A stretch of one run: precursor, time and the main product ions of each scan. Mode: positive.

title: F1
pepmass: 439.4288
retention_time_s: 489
mz: [265.116,267.146,283.161,284.171,285.131,286.140,403.245,419.204,421.234,422.239]
abundance: [0.25,0.76,0.29,0.48,1.00,0.18,0.20,0.18,0.52,0.16]

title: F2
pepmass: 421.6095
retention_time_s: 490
mz: [223.129,249.150,263.134,265.172,266.151,267.149,268.173,319.156,403.218,404.213]
abundance: [0.05,0.05,0.05,0.17,0.12,1.00,0.15,0.05,0.19,0.05]

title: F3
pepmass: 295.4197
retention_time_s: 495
mz: [119.110,133.040,147.056,175.070,181.069,184.051,189.087,207.072,275.130,277.139]
abundance: [0.24,0.18,0.25,0.42,1.00,0.30,0.35,0.31,0.24,0.96]

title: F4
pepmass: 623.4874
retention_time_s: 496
mz: [203.002,283.131,443.244,444.228,445.303,577.148,587.166,604.338,605.117,607.314]
abundance: [0.96,0.17,1.00,0.27,0.14,0.30,0.20,0.14,0.20,0.17]

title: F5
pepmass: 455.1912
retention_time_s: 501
mz: [193.114,245.121,263.136,265.129,401.200,419.220,420.233,435.210,437.238,438.235]
abundance: [0.17,0.13,0.24,0.52,0.31,0.81,0.15,0.28,1.00,0.34]

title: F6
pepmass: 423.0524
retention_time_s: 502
mz: [265.103,267.149,269.185,307.179,377.289,386.176,403.223,404.228,405.232,406.262]
abundance: [0.49,0.57,0.35,0.26,0.28,0.23,0.84,0.42,1.00,0.20]

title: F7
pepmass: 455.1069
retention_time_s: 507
mz: [263.149,265.123,401.257,417.206,419.196,420.216,435.217,436.218,437.215,438.208]
abundance: [0.19,0.10,0.11,0.20,1.00,0.20,0.47,0.14,0.78,0.19]

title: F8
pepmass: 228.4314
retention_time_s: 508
mz: [169.022,183.141,184.991,187.053,190.824,191.125,200.989,209.054]
abundance: [0.19,1.00,0.13,0.23,0.15,0.15,0.08,0.23]

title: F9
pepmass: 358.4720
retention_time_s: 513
mz: [140.060,206.130,230.105,253.185,298.160,316.159,330.222,331.191,340.194,341.181]
abundance: [0.05,0.13,0.07,0.06,0.14,0.09,0.44,0.09,1.00,0.28]

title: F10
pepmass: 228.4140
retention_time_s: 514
mz: [125.022,183.006,191.026,209.148,225.880,226.897]
abundance: [0.25,1.00,0.53,0.65,0.23,0.28]

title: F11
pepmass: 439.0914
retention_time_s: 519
mz: [265.163,267.122,281.140,283.167,284.135,285.135,286.173,403.252,419.244,421.228]
abundance: [0.19,0.24,0.19,1.00,0.34,0.76,0.17,0.27,0.42,0.33]

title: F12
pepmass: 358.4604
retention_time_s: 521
mz: [204.960,206.065,215.119,284.055,298.143,316.136,330.191,339.148,340.203,341.222]
abundance: [0.09,0.09,0.07,0.06,0.15,0.08,0.48,0.15,1.00,0.24]

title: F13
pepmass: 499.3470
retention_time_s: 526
mz: [267.178,284.151,285.154,327.173,343.171,344.154,345.131,421.267,439.238,481.234]
abundance: [0.31,0.15,0.16,0.34,0.09,1.00,0.42,0.08,0.09,0.17]

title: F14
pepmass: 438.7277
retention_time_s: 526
mz: [281.110,283.121,284.145,285.128,303.078,403.191,419.217,420.164,421.241,422.196]
abundance: [0.10,1.00,0.26,0.15,0.07,0.13,0.16,0.06,0.29,0.08]

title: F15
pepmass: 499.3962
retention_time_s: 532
mz: [267.181,309.155,327.145,343.189,344.181,345.193,403.231,421.213,481.267,482.224]
abundance: [0.26,0.80,0.81,0.22,1.00,0.49,0.23,0.29,0.53,0.22]

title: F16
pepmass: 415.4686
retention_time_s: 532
mz: [115.106,119.122,127.079,133.097,295.100,372.045,396.098,397.059,397.216,398.116]
abundance: [0.09,1.00,0.12,0.23,0.29,0.09,0.10,0.31,0.17,0.11]

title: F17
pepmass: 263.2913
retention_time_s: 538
mz: [109.062,137.025,155.092,165.124,193.040,202.976,207.159,216.121,245.166,261.011]
abundance: [0.21,0.08,0.35,0.08,1.00,0.05,0.13,0.05,0.15,0.11]

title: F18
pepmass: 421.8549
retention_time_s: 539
mz: [223.134,247.105,249.146,265.125,267.157,269.151,385.184,403.197,404.183,405.220]
abundance: [0.13,0.12,0.27,0.33,0.30,0.12,0.15,1.00,0.19,0.19]

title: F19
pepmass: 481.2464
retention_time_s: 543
mz: [267.186,268.175,325.132,326.132,327.164,401.196,403.252,419.231,421.242,463.220]
abundance: [0.85,0.21,0.34,0.37,1.00,0.29,0.34,0.23,0.92,0.27]

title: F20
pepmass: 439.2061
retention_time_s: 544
mz: [265.107,267.149,283.143,284.150,285.159,403.237,419.211,420.230,421.241,422.213]
abundance: [0.33,0.23,0.46,0.26,0.53,0.69,0.56,0.21,1.00,0.23]

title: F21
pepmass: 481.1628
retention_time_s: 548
mz: [265.128,267.156,325.168,401.212,403.251,419.247,421.241,461.246,462.244,463.278]
abundance: [0.23,0.33,0.28,0.37,0.31,0.45,0.65,1.00,0.34,0.30]

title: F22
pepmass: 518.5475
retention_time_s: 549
mz: [184.053,185.033,500.285,501.239,502.268]
abundance: [1.00,0.05,0.83,0.19,0.02]

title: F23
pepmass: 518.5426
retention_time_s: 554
mz: [184.060,185.036,439.232,473.312,488.014,499.197,500.261,501.248,501.330,502.284]
abundance: [1.00,0.08,0.02,0.03,0.02,0.05,0.83,0.19,0.03,0.05]

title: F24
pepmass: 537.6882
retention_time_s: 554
mz: [381.121,441.216,459.187,460.215,475.250,477.194,478.218,519.196,520.206,521.261]
abundance: [0.08,0.11,0.36,0.20,0.08,0.45,0.10,1.00,0.29,0.27]

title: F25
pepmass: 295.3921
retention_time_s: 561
mz: [123.071,136.986,151.063,165.066,167.069,181.094,182.985,193.048,235.146,277.136]
abundance: [0.25,0.50,0.20,1.00,0.29,0.21,0.36,0.65,0.27,0.31]

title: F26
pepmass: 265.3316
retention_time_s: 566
mz: [107.100,109.106,121.100,134.992,149.091,167.016,177.066,191.056,194.058,195.063]
abundance: [0.50,0.47,0.63,0.59,0.55,0.79,0.89,0.52,1.00,0.73]

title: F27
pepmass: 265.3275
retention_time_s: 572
mz: [121.107,135.145,149.084,155.038,167.052,173.096,177.040,191.059,194.046,195.034]
abundance: [1.00,0.68,0.55,0.43,0.97,0.28,0.58,0.57,0.86,0.52]

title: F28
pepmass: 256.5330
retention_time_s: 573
mz: [130.084,142.955,151.049,184.948,199.052,211.145,219.207,220.115,231.835,239.205]
abundance: [1.00,0.15,0.14,0.05,0.30,0.14,0.16,0.29,0.98,0.05]

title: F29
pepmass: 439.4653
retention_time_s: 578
mz: [265.124,267.123,268.135,283.121,284.152,285.137,286.123,293.164,403.233,421.240]
abundance: [0.23,1.00,0.29,0.29,0.49,0.74,0.11,0.14,0.29,0.52]

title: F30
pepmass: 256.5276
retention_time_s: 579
mz: [145.156,150.836,167.115,195.055,199.080,213.084,215.084,236.809,237.213,239.196]
abundance: [0.61,0.49,0.48,0.44,0.66,0.87,0.43,0.51,0.62,1.00]

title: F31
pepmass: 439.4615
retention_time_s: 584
mz: [249.171,265.130,267.172,283.121,284.149,285.144,403.234,404.261,421.209,422.238]
abundance: [0.09,0.09,0.56,0.18,0.19,0.26,0.23,0.10,1.00,0.22]

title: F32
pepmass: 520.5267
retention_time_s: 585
mz: [184.042,356.414,441.180,459.226,460.168,483.135,501.248,502.302,503.218,503.356]
abundance: [1.00,0.03,0.03,0.23,0.07,0.03,0.07,0.64,0.15,0.05]

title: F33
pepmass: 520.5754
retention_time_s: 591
mz: [184.065,502.286,503.281,504.234]
abundance: [0.28,1.00,0.29,0.06]

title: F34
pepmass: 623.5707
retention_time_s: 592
mz: [203.016,349.023,369.020,423.176,477.216,495.240,551.233,569.141,605.369,607.258]
abundance: [0.51,0.34,0.33,1.00,0.73,0.40,0.87,0.96,0.46,0.36]

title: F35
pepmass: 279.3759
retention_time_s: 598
mz: [107.092,121.124,135.072,149.052,163.044,180.962,190.968,208.011,208.234,209.065]
abundance: [0.33,0.28,0.24,0.32,0.26,0.21,0.37,1.00,0.27,0.31]

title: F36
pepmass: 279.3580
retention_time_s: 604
mz: [121.153,135.124,149.123,167.105,177.044,181.074,191.067,207.057,208.050,209.070]
abundance: [0.17,0.13,0.13,0.11,0.17,0.11,0.25,0.80,1.00,0.16]

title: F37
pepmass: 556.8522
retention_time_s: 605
mz: [229.181,277.156,278.157,279.169,280.152,281.134,496.179,497.116,540.123,555.240]
abundance: [0.01,0.02,0.03,1.00,0.13,0.02,0.01,0.01,0.01,0.10]

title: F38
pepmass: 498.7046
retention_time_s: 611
mz: [144.098,200.072,236.112,237.131,480.334,481.313,482.374]
abundance: [0.01,0.01,0.10,0.01,1.00,0.32,0.05]

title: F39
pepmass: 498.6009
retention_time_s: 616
mz: [184.113,236.068,353.150,401.224,453.219,479.334,480.333,481.325,482.347]
abundance: [0.02,0.08,0.02,0.01,0.02,0.11,1.00,0.32,0.05]

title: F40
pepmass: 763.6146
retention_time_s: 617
mz: [441.181,465.169,491.169,563.230,617.279,665.304,691.235,692.292,719.328,720.271]
abundance: [0.14,0.08,0.09,0.09,0.08,0.11,0.36,0.11,1.00,0.32]

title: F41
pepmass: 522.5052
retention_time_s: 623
mz: [184.016,185.014,434.272,435.261,463.292,500.193,503.159,504.326,505.295,506.236]
abundance: [1.00,0.05,0.06,0.02,0.02,0.02,0.02,0.84,0.23,0.04]

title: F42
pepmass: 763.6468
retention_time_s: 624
mz: [465.143,577.528,691.282,692.257,719.289,720.233,744.341,745.306,746.368,761.506]
abundance: [0.17,0.21,0.36,0.20,1.00,0.43,0.46,0.34,0.32,0.29]

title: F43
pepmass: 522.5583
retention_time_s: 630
mz: [184.043,185.088,258.070,461.226,502.332,503.282,504.318,505.308,506.337]
abundance: [0.31,0.03,0.01,0.01,0.01,0.02,1.00,0.34,0.06]

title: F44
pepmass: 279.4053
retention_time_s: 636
mz: [121.100,131.093,135.085,149.040,163.115,177.078,191.171,205.026,208.059,209.164]
abundance: [0.14,0.16,0.26,0.82,0.19,0.36,0.17,0.65,1.00,0.27]

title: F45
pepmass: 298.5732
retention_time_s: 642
mz: [268.290,271.168]
abundance: [1.00,0.02]

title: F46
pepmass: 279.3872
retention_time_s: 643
mz: [139.051,149.082,159.121,163.070,167.035,177.031,181.051,191.079,208.045,209.033]
abundance: [0.17,0.16,0.16,0.14,0.12,0.13,0.37,0.18,1.00,0.30]

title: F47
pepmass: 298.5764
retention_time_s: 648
mz: [133.115,137.028,149.053,239.117,253.209,263.157,268.147,278.327,279.155,281.181]
abundance: [0.23,0.30,0.15,0.26,0.16,0.19,0.15,0.15,1.00,0.19]

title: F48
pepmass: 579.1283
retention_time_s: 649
mz: [301.205,302.193,405.165,406.214,479.090,517.267,533.273,559.299,561.221,562.295]
abundance: [1.00,0.15,0.46,0.14,0.07,0.06,0.10,0.12,0.08,0.07]

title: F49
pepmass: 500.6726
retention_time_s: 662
mz: [236.126,359.235,419.211,420.308,421.259,481.345,482.362,483.365,484.314,485.243]
abundance: [0.10,0.03,0.15,0.04,0.06,0.07,1.00,0.31,0.09,0.07]

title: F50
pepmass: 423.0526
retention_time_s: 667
mz: [237.077,249.157,251.183,265.103,267.131,269.204,387.333,403.244,404.273,405.220]
abundance: [0.20,0.34,0.20,0.34,0.59,0.38,0.20,0.47,0.27,1.00]

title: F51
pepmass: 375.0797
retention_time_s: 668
mz: [157.074,159.112,197.077,225.171,249.156,250.093,251.078,277.156,291.158,305.131]
abundance: [0.82,1.00,0.20,0.22,0.44,0.20,0.19,0.21,0.36,0.25]

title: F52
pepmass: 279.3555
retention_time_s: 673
mz: [121.072,131.000,149.075,163.124,177.091,181.104,191.097,207.114,208.046,209.127]
abundance: [0.24,0.12,0.16,0.16,0.25,0.14,0.30,0.13,1.00,0.36]

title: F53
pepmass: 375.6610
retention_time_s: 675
mz: [159.128,215.139,235.047,249.114,250.059,251.001,277.145,319.193,358.393,359.291]
abundance: [0.90,0.49,0.46,1.00,0.69,0.51,0.54,0.50,0.82,0.59]

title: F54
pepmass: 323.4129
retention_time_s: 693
mz: [261.193,265.116,277.206,278.241,282.221,285.022,286.776,287.244,305.083,305.229]
abundance: [0.62,0.57,1.00,0.73,0.58,0.62,0.76,0.49,0.95,0.75]

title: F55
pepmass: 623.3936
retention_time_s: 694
mz: [323.171,324.126,460.445,495.055,588.286,593.367,604.320,606.155,606.406,607.158]
abundance: [1.00,0.21,0.11,0.03,0.04,0.03,0.04,0.04,0.10,0.03]

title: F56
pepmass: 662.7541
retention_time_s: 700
mz: [218.091,336.129,337.132,354.175,449.227,450.265,549.250,550.263,551.248,645.276]
abundance: [0.14,0.94,0.14,0.09,0.41,0.11,1.00,0.19,0.06,0.05]

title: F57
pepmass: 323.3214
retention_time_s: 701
mz: [149.176,218.058,238.742,251.147,252.116,253.157,261.235,277.193,303.130,312.835]
abundance: [0.31,0.27,0.37,0.30,0.34,0.45,0.36,0.42,1.00,0.41]

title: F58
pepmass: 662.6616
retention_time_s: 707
mz: [336.175,449.229,508.205,543.295,549.285,551.299,627.374,643.288,644.531,645.362]
abundance: [1.00,0.20,0.23,0.49,0.96,0.42,0.22,0.41,0.20,0.26]

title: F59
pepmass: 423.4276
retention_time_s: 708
mz: [249.134,250.110,251.141,267.101,268.130,269.148,270.116,387.250,405.238,406.230]
abundance: [0.17,0.06,0.20,0.21,0.10,1.00,0.14,0.08,0.69,0.16]

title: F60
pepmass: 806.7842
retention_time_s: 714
mz: [266.139,284.080,384.171,385.157,402.166,545.239,546.218,645.279,646.227,647.207]
abundance: [0.13,0.04,1.00,0.20,0.06,0.38,0.10,0.95,0.25,0.05]

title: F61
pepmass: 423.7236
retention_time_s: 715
mz: [249.191,250.135,251.148,267.171,269.156,353.132,387.271,405.280,406.209,407.304]
abundance: [0.33,0.41,0.23,0.16,0.58,0.22,0.13,1.00,0.23,0.25]

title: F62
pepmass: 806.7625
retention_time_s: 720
mz: [266.080,284.163,384.161,385.168,402.160,545.209,546.234,645.249,646.249,647.243]
abundance: [0.16,0.06,0.76,0.21,0.05,0.35,0.09,1.00,0.31,0.07]

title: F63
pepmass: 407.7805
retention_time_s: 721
mz: [251.148,252.132,253.160,254.165,267.146,268.155,321.169,379.221,389.238,391.277]
abundance: [0.42,0.09,1.00,0.26,0.14,0.06,0.06,0.13,0.15,0.17]

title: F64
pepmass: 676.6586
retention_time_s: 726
mz: [336.126,337.124,350.166,351.175,368.159,449.201,463.245,549.283,563.298,564.278]
abundance: [0.61,0.15,0.71,0.12,0.08,0.12,0.28,0.10,1.00,0.29]

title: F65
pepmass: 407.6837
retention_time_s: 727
mz: [253.176,265.141,267.219,321.212,363.278,379.234,380.263,381.299,389.227,391.292]
abundance: [0.10,0.06,0.07,0.08,0.07,1.00,0.30,0.06,0.14,0.14]

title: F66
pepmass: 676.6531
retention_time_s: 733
mz: [336.149,337.179,350.204,449.262,463.220,481.192,549.236,563.274,564.229,658.379]
abundance: [0.49,0.15,0.50,0.14,0.31,0.23,0.12,1.00,0.24,0.14]

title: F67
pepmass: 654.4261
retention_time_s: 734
mz: [196.092,210.080,459.190,541.306,607.352,635.327,636.064,636.340,637.315,638.471]
abundance: [0.45,0.67,0.55,0.34,0.44,1.00,0.34,0.33,0.87,0.37]

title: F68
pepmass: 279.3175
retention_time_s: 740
mz: [121.145,135.100,145.063,149.135,169.071,177.008,191.078,208.081,209.088,261.108]
abundance: [0.51,0.15,0.16,0.22,0.13,0.38,0.34,1.00,0.18,0.20]

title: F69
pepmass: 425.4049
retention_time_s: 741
mz: [189.101,231.166,310.079,325.214,337.126,379.269,389.289,397.297,407.270,408.259]
abundance: [0.10,0.14,0.06,0.06,0.06,0.07,0.08,0.08,1.00,0.36]

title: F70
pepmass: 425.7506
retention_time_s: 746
mz: [191.105,285.139,303.125,321.289,325.154,365.293,381.292,407.259,408.147,409.322]
abundance: [0.21,1.00,0.11,0.11,0.12,0.15,0.22,0.96,0.12,0.61]

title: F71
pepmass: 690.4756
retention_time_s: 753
mz: [350.162,351.234,364.183,463.240,524.326,524.826,525.312,525.760,577.288,578.252]
abundance: [0.74,0.17,0.52,0.25,0.66,0.43,0.45,0.26,1.00,0.25]

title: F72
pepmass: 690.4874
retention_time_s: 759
mz: [350.168,351.187,364.194,410.272,463.230,477.352,563.260,577.283,578.278,688.318]
abundance: [0.74,0.18,0.38,0.14,0.20,0.15,0.30,1.00,0.21,0.90]

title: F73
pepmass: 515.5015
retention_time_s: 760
mz: [350.245,350.714,353.116,438.530,457.335,458.360,480.419,497.317,498.446,499.338]
abundance: [0.49,0.18,0.06,0.07,0.61,0.25,0.17,0.17,1.00,0.10]

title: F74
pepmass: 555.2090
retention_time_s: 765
mz: [376.278,376.749,419.188,511.231,517.243,535.179,536.324,537.300,538.243,539.369]
abundance: [1.00,0.36,0.23,0.18,0.24,0.15,0.20,0.29,0.22,0.19]

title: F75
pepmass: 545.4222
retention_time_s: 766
mz: [334.164,403.680,483.245,509.307,525.390,526.385,527.299,528.389,528.946,529.355]
abundance: [0.30,0.25,0.24,0.27,0.46,0.77,0.88,1.00,0.28,0.86]

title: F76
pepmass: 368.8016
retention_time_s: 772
mz: [109.928,181.848,187.929,269.022,308.326,309.241,324.264,326.229,338.397,350.110]
abundance: [0.71,0.59,0.44,1.00,0.68,0.44,0.57,0.52,0.82,0.40]

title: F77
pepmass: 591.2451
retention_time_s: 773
mz: [411.340,412.323,429.355,430.330,553.347,554.362,589.472]
abundance: [1.00,0.27,0.19,0.05,0.11,0.05,0.02]

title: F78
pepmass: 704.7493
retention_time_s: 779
mz: [232.096,250.090,364.202,365.182,366.179,382.160,477.262,478.313,591.296,592.279]
abundance: [0.10,0.02,1.00,0.18,0.04,0.10,0.32,0.07,0.87,0.20]

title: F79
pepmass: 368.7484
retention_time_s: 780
mz: [157.053,172.178,210.040,269.035,308.992,326.030,327.168,349.349,349.999,354.960]
abundance: [0.41,0.38,0.68,0.39,0.46,1.00,0.74,0.93,0.90,0.58]

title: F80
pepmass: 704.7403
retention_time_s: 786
mz: [232.125,350.190,364.171,365.109,477.234,478.232,577.243,591.272,592.253,667.377]
abundance: [0.15,0.24,1.00,0.11,0.32,0.13,0.24,0.78,0.19,0.15]

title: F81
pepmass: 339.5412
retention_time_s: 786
mz: [185.143,199.120,227.168,237.229,241.189,255.253,303.299,304.322,321.285,322.268]
abundance: [0.06,0.06,0.07,0.05,0.10,0.11,0.27,0.06,1.00,0.18]

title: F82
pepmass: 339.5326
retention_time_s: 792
mz: [109.082,135.155,163.172,195.044,199.077,241.222,255.186,283.154,303.281,321.261]
abundance: [0.05,0.07,0.06,0.05,0.07,0.06,0.11,0.06,0.36,1.00]

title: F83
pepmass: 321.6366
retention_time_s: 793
mz: [108.871,123.026,125.120,137.119,165.091,247.256,279.215,303.271,304.084,304.306]
abundance: [0.05,0.06,0.10,0.07,0.05,0.07,0.05,1.00,0.05,0.05]

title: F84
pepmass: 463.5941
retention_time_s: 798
mz: [337.113,355.206,356.258,403.340,405.228,445.222,446.308,447.197,447.435,462.039]
abundance: [0.07,1.00,0.25,0.11,0.06,0.40,0.18,0.15,0.07,0.06]

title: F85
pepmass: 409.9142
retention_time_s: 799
mz: [265.097,267.180,321.182,325.111,339.237,381.287,383.242,391.274,392.264,393.251]
abundance: [0.19,0.19,0.21,0.14,0.12,0.36,0.13,1.00,0.30,0.57]

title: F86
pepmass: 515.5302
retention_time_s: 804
mz: [347.262,391.220,395.308,396.307,401.296,435.301,436.307,496.317,497.360,507.156]
abundance: [0.03,0.04,1.00,0.21,0.03,0.22,0.04,0.02,0.02,0.04]

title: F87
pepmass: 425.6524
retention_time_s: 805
mz: [255.130,283.134,301.113,309.140,337.214,379.255,380.260,381.282,407.250,408.279]
abundance: [0.27,0.41,0.12,0.13,0.15,1.00,0.27,0.42,0.56,0.16]

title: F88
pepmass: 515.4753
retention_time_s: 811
mz: [395.270,435.445,436.448,455.311,456.313,477.305,478.214,496.309,497.191,499.215]
abundance: [1.00,0.78,0.44,0.79,0.64,0.41,0.46,0.94,0.98,0.45]

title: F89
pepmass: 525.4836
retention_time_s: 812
mz: [256.241,270.253,283.284,365.268,447.322,463.313,464.255,506.377,507.304,508.294]
abundance: [0.24,0.67,1.00,0.22,0.29,0.63,0.30,0.42,0.23,0.26]

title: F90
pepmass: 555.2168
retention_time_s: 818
mz: [352.401,374.151,376.335,497.254,511.267,535.459,536.211,536.502,537.367,538.453]
abundance: [0.34,0.37,0.38,0.39,0.67,0.58,1.00,0.53,0.86,0.49]

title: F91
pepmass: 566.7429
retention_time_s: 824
mz: [341.327,342.280,359.286,386.233,387.221,387.742,388.243,388.736,415.251,507.084]
abundance: [0.65,0.16,0.09,0.09,1.00,0.35,0.40,0.13,0.07,0.05]

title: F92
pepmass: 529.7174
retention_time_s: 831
mz: [235.959,288.053,349.109,404.929,420.202,439.303,483.421,484.483,510.562,511.098]
abundance: [0.61,0.74,0.85,0.52,0.97,0.58,0.57,1.00,0.63,0.54]

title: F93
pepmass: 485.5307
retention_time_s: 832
mz: [255.085,256.143,441.299,463.421,465.392,466.422,467.287,480.379,481.293,482.279]
abundance: [1.00,0.25,0.31,0.32,0.63,0.44,0.58,0.27,0.86,0.26]

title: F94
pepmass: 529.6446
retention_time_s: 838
mz: [213.137,388.182,392.272,393.258,483.248,485.275,510.400,511.187,511.411,512.149]
abundance: [0.33,0.35,0.44,0.29,1.00,0.53,0.92,0.39,0.38,0.57]

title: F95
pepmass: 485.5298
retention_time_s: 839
mz: [256.019,305.263,359.201,434.255,439.273,443.184,466.274,467.341,468.161,469.389]
abundance: [0.27,0.53,0.29,0.35,0.41,0.38,0.82,1.00,0.33,0.56]

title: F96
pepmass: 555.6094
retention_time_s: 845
mz: [425.262,496.209,511.265,513.101,520.675,521.328,536.354,537.236,538.331,539.441]
abundance: [0.60,0.30,0.52,0.34,0.33,0.29,1.00,0.82,0.38,0.44]

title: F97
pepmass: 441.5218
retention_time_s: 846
mz: [189.131,233.103,269.139,337.140,345.286,353.164,381.252,421.325,422.262,423.249]
abundance: [0.33,0.65,0.26,0.22,0.29,0.23,0.27,1.00,0.48,0.26]

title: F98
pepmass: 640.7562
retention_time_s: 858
mz: [283.269,284.274,311.279,553.224,555.213,556.293,599.257,603.388,621.415,622.365]
abundance: [1.00,0.18,0.13,0.12,0.34,0.07,0.08,0.09,0.11,0.12]

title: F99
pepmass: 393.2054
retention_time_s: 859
mz: [149.004,167.025,267.133,268.156,269.154,270.121,279.112,281.151,335.273,375.267]
abundance: [1.00,0.29,0.20,0.84,0.59,0.44,0.45,0.18,0.27,0.18]

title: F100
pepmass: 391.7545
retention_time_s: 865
mz: [177.156,263.157,267.188,289.158,290.145,293.151,307.141,320.220,321.193,376.279]
abundance: [0.88,0.29,0.42,1.00,0.23,0.19,0.56,0.23,0.47,0.44]

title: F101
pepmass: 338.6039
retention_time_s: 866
mz: [111.129,135.080,149.149,163.166,177.139,191.196,303.264,304.279,321.312,322.247]
abundance: [0.10,0.09,0.10,0.10,0.11,0.09,1.00,0.20,0.97,0.24]

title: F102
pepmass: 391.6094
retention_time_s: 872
mz: [149.044,177.146,249.115,263.124,267.183,275.156,289.152,307.154,321.166,376.246]
abundance: [0.63,0.69,0.65,0.34,0.55,0.64,1.00,0.46,0.63,0.64]

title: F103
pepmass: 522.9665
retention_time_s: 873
mz: [197.093,270.318,271.307,298.322,299.277,395.156,423.355,465.333,482.156,505.327]
abundance: [0.06,1.00,0.14,0.99,0.09,0.12,0.06,0.13,0.10,0.06]

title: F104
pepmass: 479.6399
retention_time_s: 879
mz: [197.086,198.064,239.110,263.178,353.203,408.241,444.349,457.792,460.512,462.376]
abundance: [1.00,0.19,0.05,0.05,0.08,0.05,0.06,0.08,0.07,0.12]

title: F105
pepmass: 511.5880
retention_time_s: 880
mz: [255.081,283.183,327.045,371.101,438.278,467.166,481.239,493.340,494.427,495.281]
abundance: [0.71,0.30,0.42,0.54,0.25,1.00,0.29,0.31,0.26,0.72]

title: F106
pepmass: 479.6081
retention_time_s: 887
mz: [197.092,391.243,405.288,406.227,421.171,433.326,457.315,460.233,461.278,462.313]
abundance: [1.00,0.12,0.15,0.11,0.13,0.22,0.20,0.12,0.24,0.24]

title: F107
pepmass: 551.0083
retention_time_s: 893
mz: [282.966,298.354,465.191,476.375,494.421,505.300,533.287,534.386,534.595,535.385]
abundance: [0.06,1.00,0.12,0.12,0.06,0.07,0.22,0.19,0.06,0.95]

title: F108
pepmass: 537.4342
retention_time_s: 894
mz: [197.114,198.122,213.104,255.082,256.136,417.284,477.276,491.274,492.425,493.256]
abundance: [0.17,0.02,0.08,1.00,0.13,0.01,0.02,0.13,0.05,0.01]

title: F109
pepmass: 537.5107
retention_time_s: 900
mz: [197.100,213.067,253.078,255.135,256.166,286.897,330.178,347.054,369.303,520.473]
abundance: [0.14,0.10,0.05,1.00,0.10,0.02,0.02,0.02,0.02,0.02]

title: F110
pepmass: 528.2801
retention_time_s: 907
mz: [255.100,327.151,408.002,491.343,492.330,508.382,509.310,510.312,510.508,526.396]
abundance: [1.00,0.61,0.49,0.80,0.51,0.45,0.84,0.46,0.39,0.41]

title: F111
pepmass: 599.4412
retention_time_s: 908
mz: [313.114,315.305,511.259,539.395,555.270,579.447,580.408,595.414,596.361,597.453]
abundance: [0.19,0.14,0.24,0.13,0.33,0.15,0.20,1.00,0.42,0.75]

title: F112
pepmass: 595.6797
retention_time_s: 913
mz: [213.042,255.143,256.104,271.126,313.161,314.199,315.107,537.384,577.172,578.193]
abundance: [0.06,0.29,0.02,0.17,1.00,0.08,0.02,0.01,0.03,0.02]

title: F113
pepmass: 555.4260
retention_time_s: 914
mz: [314.266,315.163,407.955,409.305,413.348,511.207,512.218,537.332,539.281,553.407]
abundance: [0.57,0.57,1.00,0.60,0.67,0.70,0.61,0.92,0.59,0.84]

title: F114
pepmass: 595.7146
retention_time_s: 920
mz: [199.110,213.113,255.131,256.125,271.100,313.169,314.174,509.252,577.173,578.145]
abundance: [0.03,0.02,0.22,0.03,0.24,1.00,0.09,0.02,0.07,0.03]

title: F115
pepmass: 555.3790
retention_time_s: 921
mz: [240.148,408.056,439.341,441.301,511.241,517.347,519.324,535.617,537.306,538.478]
abundance: [0.50,0.66,0.93,0.82,1.00,0.67,0.40,0.42,0.38,0.48]

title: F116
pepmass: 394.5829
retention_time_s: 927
mz: [134.092,135.078,170.064,210.037,282.196,308.231,322.254,323.234,324.315,325.241]
abundance: [1.00,0.10,0.04,0.03,0.08,0.04,0.26,0.38,0.08,0.03]

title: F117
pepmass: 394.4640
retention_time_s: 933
mz: [134.090,199.133,211.161,251.139,267.151,268.158,269.161,322.207,323.209,335.249]
abundance: [0.22,0.07,0.07,0.07,0.16,1.00,0.34,0.06,0.12,0.10]

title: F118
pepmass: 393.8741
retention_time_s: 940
mz: [134.098,252.106,267.158,268.128,269.144,309.138,322.196,323.250,335.270,336.251]
abundance: [0.94,0.07,0.21,1.00,0.30,0.10,0.33,0.34,0.14,0.18]

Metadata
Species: Fungi
Instrument: amaZon X
Preparation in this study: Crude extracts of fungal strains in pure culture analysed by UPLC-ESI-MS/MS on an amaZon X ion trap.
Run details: method: UPLC-ESI-MS/MS, amaZon X; material: crude extract of pure fungal culture; setting: root endosphere isolate
Title: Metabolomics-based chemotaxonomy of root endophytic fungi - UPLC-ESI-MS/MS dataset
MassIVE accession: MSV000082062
